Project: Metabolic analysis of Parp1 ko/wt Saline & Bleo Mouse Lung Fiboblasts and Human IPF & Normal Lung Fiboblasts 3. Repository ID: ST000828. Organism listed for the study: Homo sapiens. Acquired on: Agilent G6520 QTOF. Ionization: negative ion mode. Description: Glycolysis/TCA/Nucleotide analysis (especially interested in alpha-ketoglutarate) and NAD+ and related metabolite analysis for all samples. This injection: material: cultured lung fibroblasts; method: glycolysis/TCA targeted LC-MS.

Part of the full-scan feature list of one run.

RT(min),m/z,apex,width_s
10.72,223.031,9.3e2,15
10.72,109.042,7.4e2,14
10.72,192.958,6.9e2,17
10.72,883.999,6.8e2,16
10.74,364.125,7.1e2,13
10.76,423.174,8.2e2,11
10.76,250.040,8.0e2,17
10.76,276.051,7.8e2,5
10.76,388.130,7.3e2,20
10.76,325.105,7.3e2,20
10.76,327.016,6.3e2,21
10.76,681.356,5.9e2,12
10.77,116.972,1.1e3,27
10.77,329.147,1.0e3,12
10.77,176.043,1.0e3,39
10.77,212.019,7.0e2,10
10.77,347.085,5.9e2,8
10.79,283.072,1.0e3,9
10.79,143.105,9.9e2,8
10.79,285.097,9.2e2,15
10.79,316.059,7.3e2,22
10.79,422.107,6.4e2,22
10.81,423.087,5.9e2,12
10.82,258.920,1.4e3,12
10.82,235.040,1.0e3,14
10.82,330.916,6.4e2,13
10.82,312.906,6.0e2,19
10.86,345.092,1.1e3,13
10.86,258.147,9.6e2,14
10.86,373.206,8.6e2,12
10.86,210.932,8.3e2,20
10.86,154.946,7.7e2,23
10.86,356.988,5.9e2,12
10.87,274.047,1.3e3,8
10.87,364.911,1.2e3,14
10.87,173.092,9.2e2,36
10.87,470.253,6.5e2,31
10.87,271.158,6.2e2,8
10.87,218.113,5.9e2,17
10.89,263.054,1.7e3,30
10.89,1008.001,8.0e2,33
10.89,387.049,5.8e2,6
10.91,203.049,1.7e3,9
10.91,304.946,1.5e3,11
10.91,308.084,1.2e3,16
10.91,323.099,8.6e2,18
10.91,498.949,7.6e2,11
10.91,693.968,7.0e2,26
10.91,897.016,6.6e2,42
10.92,277.070,9.5e2,15
10.92,192.998,8.2e2,11
10.92,376.965,8.2e2,10
10.92,572.297,7.7e2,11
10.92,262.058,6.8e2,9
10.92,419.083,6.7e2,12
10.92,884.007,6.3e2,50
10.92,521.149,5.9e2,7
10.94,226.967,1.3e3,9
10.94,437.265,7.4e2,16
10.94,582.254,7.4e2,14
10.94,768.528,5.8e2,13
10.96,220.065,1.5e3,12
10.96,130.050,9.0e2,16
10.96,415.069,7.9e2,12
10.97,570.282,1.5e3,15
10.97,510.318,1.4e3,13
10.97,415.076,8.4e2,17
10.97,214.181,7.8e2,22
10.97,598.228,7.0e2,13
10.97,429.093,6.5e2,21
10.97,94.924,5.9e2,57
10.99,143.106,8.1e2,22
10.99,253.045,7.7e2,12
10.99,299.144,7.6e2,11
10.99,152.993,6.6e2,19
11.01,288.982,6.7e2,9
11.02,691.974,1.5e3,151
11.02,244.129,1.3e3,15
11.02,994.025,6.1e2,22
11.04,212.020,8.5e2,34
11.04,258.150,7.4e2,7
11.06,287.981,1.7e3,12
11.06,546.279,9.1e2,18
11.06,225.083,7.0e2,7
11.06,435.157,5.8e2,10
11.07,269.066,1.2e3,12
11.07,248.043,1.0e3,14
11.07,399.187,9.6e2,14
11.09,568.265,1.4e3,15
11.09,405.070,7.5e2,8
11.09,538.309,6.6e2,8
11.11,288.985,1.1e3,11
11.11,135.042,6.9e2,13
11.12,335.076,1.1e3,15
11.14,270.976,1.3e3,10
11.16,279.068,1.1e3,10
11.19,116.032,8.6e2,10
11.19,129.089,7.0e2,10
11.21,285.099,1.2e3,103
11.21,284.265,1.2e3,25
